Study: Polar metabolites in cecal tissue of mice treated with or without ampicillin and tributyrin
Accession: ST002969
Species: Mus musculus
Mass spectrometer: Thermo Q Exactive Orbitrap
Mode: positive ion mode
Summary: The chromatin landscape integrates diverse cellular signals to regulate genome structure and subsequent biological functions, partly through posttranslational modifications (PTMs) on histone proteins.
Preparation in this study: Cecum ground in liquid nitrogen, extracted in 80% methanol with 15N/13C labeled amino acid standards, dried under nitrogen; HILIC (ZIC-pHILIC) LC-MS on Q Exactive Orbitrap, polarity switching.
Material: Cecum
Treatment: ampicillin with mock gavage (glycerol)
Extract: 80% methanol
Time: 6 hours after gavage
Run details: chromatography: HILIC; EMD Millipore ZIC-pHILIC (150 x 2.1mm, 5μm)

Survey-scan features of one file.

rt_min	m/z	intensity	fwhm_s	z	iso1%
15.59	282.118	6.0e4	17	-	-
15.59	159.076	5.7e4	11	-	-
15.59	154.086	5.1e4	173	-	-
15.59	133.061	4.7e4	35	-	-
15.59	176.092	4.6e4	40	-	-
15.59	116.143	4.4e4	19	-	-
15.60	505.176	2.4e5	17	1	25
15.60	480.182	1.0e5	36	1	18
15.60	676.160	9.3e4	15	1	31
15.60	643.224	9.3e4	13	1	18
15.60	660.182	8.6e4	13	1	43
15.60	456.201	8.5e4	17	1	19
15.60	487.165	7.3e4	17	-	-
15.60	682.178	6.8e4	15	1	23
15.60	553.154	6.0e4	21	-	-
15.62	245.061	1.2e5	15	-	-
15.62	292.114	7.5e4	15	-	-
15.62	350.228	6.6e4	34	-	-
15.62	234.097	5.1e4	58	-	-
15.62	70.029	5.0e4	15	-	-
15.62	309.165	4.7e4	13	-	-
15.63	776.204	1.6e5	17	1	39
15.63	519.193	1.3e5	17	1	18
15.63	530.166	8.9e4	19	-	-
15.63	609.243	5.1e4	19	1	35
15.65	384.115	3.9e5	15	1	14
15.65	74.024	3.7e5	15	-	-
15.65	204.087	1.4e5	17	-	-
15.65	342.139	1.3e5	21	-	-
15.65	157.061	1.2e5	19	-	-
15.65	285.119	1.1e5	17	-	-
15.65	289.150	9.3e4	17	-	-
15.65	338.342	8.5e4	173	-	-
15.65	202.071	8.3e4	13	-	-
15.65	196.080	5.2e4	131	-	-
15.65	87.044	5.1e4	127	-	-
15.65	260.155	5.0e4	19	-	-
15.65	261.144	4.8e4	25	-	-
15.65	147.113	4.6e4	11	-	-
15.66	511.096	1.1e5	13	1	16
